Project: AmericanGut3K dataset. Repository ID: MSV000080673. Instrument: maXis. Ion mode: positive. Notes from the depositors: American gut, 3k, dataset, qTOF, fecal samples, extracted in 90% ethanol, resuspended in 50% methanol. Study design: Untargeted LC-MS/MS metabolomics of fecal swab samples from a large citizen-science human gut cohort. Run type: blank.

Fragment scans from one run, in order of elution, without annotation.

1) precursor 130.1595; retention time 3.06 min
Big peaks: [130.1577]
Mid-size peaks: [125.0021]

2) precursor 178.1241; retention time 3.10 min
Big peaks: [119.0492 178.1216]
Mid-size peaks: [108.9605 120.0531 121.0858 124.9555 133.0993 150.0147 153.9559 155.9742 156.9741 158.9489 167.9856 174.9810]

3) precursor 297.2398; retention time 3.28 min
Big peaks: [297.2433]
Mid-size peaks: [109.0975 112.1167 118.0741 139.1133 147.1190 215.1443 225.0409 235.8746 257.2236 267.0833 271.0806 273.0721 295.2172]

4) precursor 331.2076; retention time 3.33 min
Big peaks: [331.2076]
Mid-size peaks: [329.1954]
Small peaks: [85.1023 89.0638 153.1290 175.1548 182.9574 191.1776 205.0805 227.2099 275.1872 281.1509 290.0630 329.2672]

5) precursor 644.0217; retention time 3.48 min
Big peaks: [182.9120 217.0368 297.2417 409.1740 417.2230 456.9819 566.8914 602.0261 604.8894 619.5795 624.8798 635.9723 641.0020 641.5074]

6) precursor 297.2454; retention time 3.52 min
Big peaks: [125.0986 137.0621 159.1159 171.9493 178.9712 219.2124 220.8832 221.8865 239.2352 241.1924 252.9917 261.2569 280.9618]

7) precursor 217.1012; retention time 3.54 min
Big peaks: [217.1027]
Mid-size peaks: [116.0018 155.0660 155.9683 176.9277 193.0273 204.1399 212.9417]

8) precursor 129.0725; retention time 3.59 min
Big peaks: [75.1001 86.0598 88.9377 118.9659 129.0710]

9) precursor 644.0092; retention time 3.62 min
Big peaks: [641.0085 644.0153]
Mid-size peaks: [207.9629 235.0311 283.1494 289.0302 480.7955 519.5825 539.2773 586.0823 600.3915 602.0240 602.3613 622.9952]

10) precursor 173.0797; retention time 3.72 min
Big peaks: [173.0803]
Mid-size peaks: [116.0504 131.9269 131.9496 133.9267 149.9409 150.0166 151.9417 154.0470 167.9545 169.9935 171.0626]

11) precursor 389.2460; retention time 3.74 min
Big peaks: [159.9718 221.1826 225.0624 235.0303 249.0018 267.2266 288.9574 289.1203 307.9842 313.1800 328.2148 332.8009 371.3126 387.2397]

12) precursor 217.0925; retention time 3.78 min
Big peaks: [109.0642 127.1130 133.9236 199.1485]

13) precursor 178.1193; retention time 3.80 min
Big peaks: [178.1223]
Mid-size peaks: [92.0574 110.8699 119.0519 132.9586 137.9658 155.9811 172.9526]

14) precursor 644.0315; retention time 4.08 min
Big peaks: [87.0441 150.8922 215.0259 227.0990 317.0791 333.1914 449.9914 522.0922 599.5082 605.4538 611.7936 622.0703 623.3642 623.9727]

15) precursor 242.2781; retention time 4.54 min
Big peaks: [86.1074 142.1595 169.1000 176.9622 180.1082 184.0493 194.0545 205.8925]

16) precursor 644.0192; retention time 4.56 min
Big peaks: [167.0314 192.0617 207.9359 222.1187 271.0210 295.1962 392.8871 462.9204 558.9011 579.1130 596.9885 602.0209 605.0663 624.0173]

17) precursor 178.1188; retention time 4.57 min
Big peaks: [91.0524 178.1224]
Mid-size peaks: [128.9506 153.0826 154.9390 172.9517]

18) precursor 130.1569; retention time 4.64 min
Big peaks: [130.1603]
Mid-size peaks: [83.0494 113.9672]

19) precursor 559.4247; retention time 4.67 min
Big peaks: [176.1391 197.0216 233.1746 268.9086 280.9155 333.2197 344.9895 349.2574 350.2610 407.3004 425.3010 541.3562 557.4489 559.4252]

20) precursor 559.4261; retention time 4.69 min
Big peaks: [117.0899 175.1323 233.1776 291.2281 344.0776 395.9824 541.3975 542.3630 553.3319 559.4219]
Mid-size peaks: [142.9484 251.1777 441.0997 542.4133]

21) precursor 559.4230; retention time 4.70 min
Big peaks: [117.0906 175.1304 233.1740 291.2228 541.3948 543.4022 559.4233]
Mid-size peaks: [118.0932 292.2347 372.8770 434.1718 517.9693 520.9738 542.3976]

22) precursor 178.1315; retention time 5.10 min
Big peaks: [91.0525 148.0865 150.0266 155.9307]

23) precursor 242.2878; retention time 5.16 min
Big peaks: [242.2840]
Mid-size peaks: [121.1019 185.1285 213.1652]
Small peaks: [225.8875]

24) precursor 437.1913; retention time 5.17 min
Big peaks: [87.0442 198.8615 205.0644 232.0388 304.1207 316.9077 321.8054 349.2193 371.1709 372.1453 387.2191 393.1078 393.7973 411.8376]

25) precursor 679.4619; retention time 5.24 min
Big peaks: [679.4609]
Mid-size peaks: [369.1722 497.8240]
Small peaks: [84.0808 95.0116 203.1867 210.8766 313.2812 348.1921 411.1363 523.9669 599.0512 621.0256 640.9788]

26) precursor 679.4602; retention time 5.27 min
Big peaks: [679.4649]
Small peaks: [115.0731 146.0932 293.2097 362.2383 369.0735 421.0959 424.1167 511.7973 512.9967 565.2321 639.3280 641.0636 676.4827]

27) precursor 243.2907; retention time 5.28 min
Big peaks: [112.0504 112.1174 142.1630 179.1830 200.9792 202.9877 226.1749]

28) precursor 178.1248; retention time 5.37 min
Big peaks: [178.1216]
Mid-size peaks: [119.0427 142.9580 148.0553 165.9011]
Small peaks: [166.9338]

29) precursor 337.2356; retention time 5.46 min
Big peaks: [337.2322]
Mid-size peaks: [80.9494 138.1218 149.0240 151.0946 169.0798 213.1214 225.1900 277.1780 278.8593 311.9093 321.1994 335.1614 335.2139]

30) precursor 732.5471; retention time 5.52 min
Big peaks: [175.1229 202.9720 291.2133 303.0255 349.2131 350.2638 462.2637 483.3580 639.6508 683.0566 689.4156 728.9965 731.0192 732.5396]

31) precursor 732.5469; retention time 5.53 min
Big peaks: [99.0795 117.0906 193.9257 555.0829 732.5524]
Mid-size peaks: [133.0847 175.1264 347.2412 377.2216 383.2327 572.0239 598.9718 715.4826 716.5215]

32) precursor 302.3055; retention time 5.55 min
Big peaks: [302.3024]
Mid-size peaks: [74.9320 107.0678 149.0969 153.0137 189.1326 209.1530 219.0286 232.0900 249.1048 266.2548 277.1291 284.3081]
Small peaks: [167.9483]

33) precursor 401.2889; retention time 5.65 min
Big peaks: [377.0048 401.2864]
Mid-size peaks: [111.0786 117.9580 133.9675 151.9776 190.9747 338.9925 346.9914 356.9951 366.9957 370.9831 374.8113 399.2437]

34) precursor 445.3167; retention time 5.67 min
Big peaks: [445.3139]
Mid-size peaks: [173.0760 196.0564 200.8538 202.9591 240.0873 251.8132 265.1616 324.2574 361.0718 409.1403 409.8017 419.1849 443.2865]

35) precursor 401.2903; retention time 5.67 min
Big peaks: [401.2885]
Mid-size peaks: [94.9428 115.9598 133.9684 198.9533 287.9594 325.1883 325.3584 325.9871 336.9926 356.7952 356.9968 367.9966 376.9923]

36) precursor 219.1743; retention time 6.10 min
Big peaks: [219.1774]
Mid-size peaks: [97.0300 117.0692 189.1226 203.1388]

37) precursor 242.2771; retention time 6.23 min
Big peaks: [85.1020 86.1040 171.1153]

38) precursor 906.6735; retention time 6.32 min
Big peaks: [117.0904 906.6788]
Mid-size peaks: [115.0738 160.8827 282.9845 283.1561 311.2750 384.6928 493.1326 523.3297 535.2350 632.7889 637.8548 853.5935]

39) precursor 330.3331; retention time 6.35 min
Big peaks: [330.3356]
Mid-size peaks: [95.0153 95.0864 98.9862 109.1011 193.2010 251.9484 280.9056 284.3101 299.1953 302.3578 306.0710 328.3398]
Small peaks: [270.0967]

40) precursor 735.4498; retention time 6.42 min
Big peaks: [689.4448 735.4495]
Mid-size peaks: [82.9426 182.1339 204.1485 213.9729 277.2214 297.1693 474.2854 474.9760 632.4158 731.4736 732.0986 732.4940]

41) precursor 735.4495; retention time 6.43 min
Big peaks: [735.4477]
Mid-size peaks: [277.1738 422.0531 493.3235 608.7529 621.8795 647.4055 669.0034 689.4470 690.4555 708.3831 732.5224 732.8124 733.1306]

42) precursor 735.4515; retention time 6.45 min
Big peaks: [735.4491]
Mid-size peaks: [209.0091 209.1317 257.0103 278.9774 355.2851 357.2451 495.2425 584.9617 619.3688 654.2164 678.1267 719.1818 732.4965]

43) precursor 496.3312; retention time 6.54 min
Big peaks: [186.1219 496.3347]
Mid-size peaks: [81.0327 95.0091 118.0953 155.1009 221.9093 242.2806 279.0382 291.2233 298.1154 395.2313 436.1973 453.1762]

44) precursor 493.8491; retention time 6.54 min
Big peaks: [81.0328 117.0941 175.1270 186.1231 203.1163 215.1245 232.1340 233.1723 242.2845 299.7361 370.8592 408.1050 455.9624 490.3506]

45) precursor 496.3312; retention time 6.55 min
Big peaks: [496.3288]
Mid-size peaks: [215.1440 271.1104 371.2572]
Small peaks: [117.0856 233.1712 233.9700 244.1517 273.1847 309.2314 332.2102 375.2280 443.1098 485.3418]

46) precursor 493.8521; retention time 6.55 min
Big peaks: [81.0289 115.0782 117.0861 141.1277 148.9602 175.1297 184.0694 216.8798 233.1665 291.2249 371.1714 389.2495 393.2325 475.2937]

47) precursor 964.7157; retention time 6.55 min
Big peaks: [117.0928 838.1001 902.0507 964.7205]
Mid-size peaks: [222.1070 234.1807 245.1505 307.1699 567.2123 875.9989 894.8563 896.5441 927.2130 948.6702]

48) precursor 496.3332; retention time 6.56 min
Big peaks: [117.0904 496.3325]
Mid-size peaks: [87.0464 132.1001 152.1196 186.1236 215.1366 246.1039 271.3011 272.8549 311.1313 337.7412 429.3015 486.3550]

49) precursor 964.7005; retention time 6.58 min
Big peaks: [117.0922 131.0858 175.1323 270.9619 275.2095 400.1404 549.5546 652.9724 813.9774 828.1411 896.2963 906.9993 921.6237 956.7744]

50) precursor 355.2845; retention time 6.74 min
Big peaks: [74.9939 77.0017 95.0161 313.2236 331.3027 349.3120 353.2879]
Mid-size peaks: [131.0800 154.0930 272.8731 284.2499 309.9485 332.2944 338.3441]

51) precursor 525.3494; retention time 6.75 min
Big peaks: [525.3521]
Mid-size peaks: [99.1208 117.0943 133.0884 135.1036 186.1233 315.2820 342.7754 447.2928 514.8748 520.8623]
Small peaks: [185.1328 320.9610 502.4689]

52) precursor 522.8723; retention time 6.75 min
Big peaks: [114.0263 117.0913 186.1261]
Mid-size peaks: [81.0276 99.0717 117.0610 129.0477 179.1017 198.1181 227.2364 242.2808 377.2046 418.7771 482.7568]

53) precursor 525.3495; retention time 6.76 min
Big peaks: [117.0898 525.3530]
Mid-size peaks: [81.0273 99.0852 186.1233 187.1443 215.1417 272.1557 315.2272 327.1971 397.1698 432.8033 509.4014 523.3723]

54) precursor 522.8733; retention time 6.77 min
Big peaks: [89.0591 117.0899 118.1001 133.0855 186.1285 190.9000 215.1429 299.0750 323.1537 331.7311 461.0092 488.3247 503.8492 522.8773]

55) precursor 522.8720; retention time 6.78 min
Big peaks: [82.0353 117.0905 186.1258 270.7063 275.0752 381.2984 484.1072]
Mid-size peaks: [115.0727 151.0921 184.8894 294.2047 364.8006 437.6501 487.3273]

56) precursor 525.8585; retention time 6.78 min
Big peaks: [186.1214 327.1941 509.4103 525.8515]
Mid-size peaks: [99.0833 117.0905 166.0618 271.0133 272.2638 299.2613 313.2131 330.7554 330.8321 445.2961]

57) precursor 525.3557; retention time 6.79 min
Big peaks: [81.0280 91.0525 117.0892 145.1187 157.1028 175.1294 177.1179 244.1665 369.2740 448.2697 509.4009 510.4163 522.8907]
Mid-size peaks: [290.9560]

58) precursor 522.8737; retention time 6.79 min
Big peaks: [89.0591 117.0885 140.9606 141.1662 186.1244 215.1449 242.2919 281.2892 326.7370 367.2799 448.2923 457.0221 482.3860 514.3581]

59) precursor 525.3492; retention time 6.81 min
Big peaks: [525.3538]
Mid-size peaks: [89.0601 117.0712 117.0936 145.1149 157.0983 213.1052 233.1765 253.0736 327.1985 387.2478 509.4129 522.3356 522.8795]

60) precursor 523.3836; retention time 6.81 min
Big peaks: [81.0327 117.0904 133.0863 153.0071 204.1517 234.1746 262.7971 327.2014 421.3333 463.7681 503.7398 505.3232 505.8543 509.4034]

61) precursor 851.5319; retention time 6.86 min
Big peaks: [851.5384]
Mid-size peaks: [87.0441 116.1087 133.0866 146.1021 214.9693 328.2238 763.4564 771.3864 790.5624 805.5360 805.6024 806.5317 847.6656]

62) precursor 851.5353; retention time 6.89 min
Big peaks: [851.5330]
Mid-size peaks: [305.9803 357.1924 358.3722 806.5168 847.5709 848.4046]
Small peaks: [108.0712 406.7373 528.8716 563.1057 678.9590 794.4152 805.5238]

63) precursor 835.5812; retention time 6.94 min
Big peaks: [87.0423 107.9663 115.0888 149.1305 277.1460 322.8239 415.0153 480.1840 547.4601 587.8313 642.4970 676.2300 738.4932 777.8801]

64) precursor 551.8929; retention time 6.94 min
Big peaks: [97.0633 99.0806 101.0971 117.0912 118.0956 193.1162 215.1329 215.1636 273.1870 317.8822 334.9716 352.7233 418.3006 543.3788]

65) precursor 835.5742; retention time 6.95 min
Big peaks: [835.5754]
Mid-size peaks: [95.0875 255.1310 357.7783 415.0037 421.2120 430.2404 443.8701 612.2532 615.2708 622.2831 661.3553 729.4287 831.6040]

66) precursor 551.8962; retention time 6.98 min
Big peaks: [117.0903 118.0921 175.1366 215.1476 223.0692 544.3971]
Mid-size peaks: [190.8759 233.1731 239.1641 302.2005 351.2552 370.7271 408.3131 543.8854]

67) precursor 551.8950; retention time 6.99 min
Big peaks: [101.0982 112.0903 117.0916 159.1390 164.9325 175.1334 186.1277 233.1727 244.1671 263.1697 313.1942 332.1338 447.8210 543.8773]

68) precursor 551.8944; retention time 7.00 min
Big peaks: [99.0829 117.0899 175.1303 186.1193 215.1464 244.1630]
Mid-size peaks: [115.0781 233.1675 292.2280 302.2069 350.2589 505.7219 542.0087 543.8818]

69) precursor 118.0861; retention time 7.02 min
Big peaks: [118.0857]
Small peaks: [85.9432]

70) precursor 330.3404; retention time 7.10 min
Big peaks: [330.3357]
Mid-size peaks: [77.0059 88.0769 123.1164 135.1200 161.0564 192.9120 312.3269]
Small peaks: [195.1356 239.2349 308.8951 311.3120]

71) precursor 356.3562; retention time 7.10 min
Big peaks: [338.3414 339.3412]
Mid-size peaks: [83.0843 95.0175 97.1044 129.0783 185.1696 293.2818 296.3040 304.3083 321.3125 332.3139 339.2868 354.3128]

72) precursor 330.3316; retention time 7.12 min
Big peaks: [106.0789 168.8658 227.1920 257.1098 286.3102 293.2840 294.2105 306.9054 308.8715]

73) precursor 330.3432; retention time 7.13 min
Big peaks: [89.0778 97.1004 133.0972 149.0600 149.1320 201.8626 204.8853 214.8768 239.2351 287.3169 289.2147 310.3163 313.2797 326.9141]

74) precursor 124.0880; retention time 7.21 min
Big peaks: [124.0879]
Mid-size peaks: [123.0623 124.0402]

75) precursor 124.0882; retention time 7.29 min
Big peaks: [124.0863]
Mid-size peaks: [83.0578]

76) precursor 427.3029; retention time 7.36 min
Big peaks: [427.3010]
Mid-size peaks: [118.1149 276.9925 361.8141 398.9812]
Small peaks: [425.2847]

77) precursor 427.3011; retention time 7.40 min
Big peaks: [427.3007]
Mid-size peaks: [209.1134 336.3071 385.7383]
Small peaks: [156.9869 205.1931 242.2829 369.1429 425.3253]

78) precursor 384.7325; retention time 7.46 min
Big peaks: [79.0547 277.1572 368.2707 383.1680]

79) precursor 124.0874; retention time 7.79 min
Big peaks: [124.0880]
Mid-size peaks: [81.0676]

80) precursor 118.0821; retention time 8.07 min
Big peaks: [118.0855]
Mid-size peaks: [116.9699 117.1468]
Small peaks: [118.0629]

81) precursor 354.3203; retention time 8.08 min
Big peaks: [313.2928 331.3000 354.3155]
Mid-size peaks: [75.0248 77.0068 111.0676 113.0769 117.0737 131.0900 147.1042 206.9051 332.3090 349.3112 349.3347]

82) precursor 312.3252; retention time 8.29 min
Big peaks: [312.3282]
Mid-size peaks: [77.0063 112.0850 128.1403 155.0873 159.0816 195.1058 199.1871 212.0577 224.8975 249.8757 253.2783 267.2104 288.9654]

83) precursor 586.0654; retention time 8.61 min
Big peaks: [475.9927 558.0151 559.0215]
Mid-size peaks: [87.0459 172.0272 212.9116 223.9410 254.0124 265.9414 270.9255 286.9398 296.9352 374.9628 417.9663]

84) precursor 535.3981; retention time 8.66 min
Big peaks: [117.0908 175.1333 282.2782 299.3040]
Mid-size peaks: [88.0464 204.1589 225.0497 233.1757 282.2470 356.0710 371.2347 447.3098 486.1087 519.5434]

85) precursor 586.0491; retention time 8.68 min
Big peaks: [558.0205 586.0472]
Mid-size peaks: [84.0926 119.8847 201.9791 229.9168 245.9395 287.9474 331.9597 455.9924 475.9942 582.8605 583.4064 584.3991]

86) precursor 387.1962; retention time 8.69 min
Big peaks: [385.2917 387.2018]
Mid-size peaks: [107.0140 133.0877 149.0246 200.1140 223.0644 225.0376 265.8888 303.3046 324.0075 369.2367 370.9388 385.2489]

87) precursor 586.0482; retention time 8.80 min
Big peaks: [245.9351 558.0115 586.0491]
Mid-size peaks: [99.0792 230.9675 246.8360 268.9945 351.9627 393.9751 454.8134 455.9835 475.9909 557.9628 583.4473]

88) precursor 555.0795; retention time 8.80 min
Big peaks: [81.0292 117.0908 118.0928 175.1333 186.1232 233.1815 553.3451]
Mid-size peaks: [99.1151 117.0618 146.1157 157.1264 273.1886 313.2127 553.2532]

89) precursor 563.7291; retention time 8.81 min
Big peaks: [81.0322 87.0432 117.0884 186.1177 187.1316 282.2815 310.3094 311.3144 560.3864 561.3176 561.3640]
Mid-size peaks: [115.0773 309.3244 515.3289]

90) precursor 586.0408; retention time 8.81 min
Big peaks: [558.0192 586.0475]
Mid-size peaks: [87.0445 160.0723 168.0061 208.9799 233.1698 254.8261 289.9722 303.0589 455.9907 582.8638 583.8800 584.4190]

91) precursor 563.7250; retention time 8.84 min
Big peaks: [84.0444 117.0885 118.0937 282.2805 299.3172 310.3118 561.3302 561.3907]
Mid-size peaks: [175.1368 186.1261 244.1803 247.8354 309.3214 548.5191]
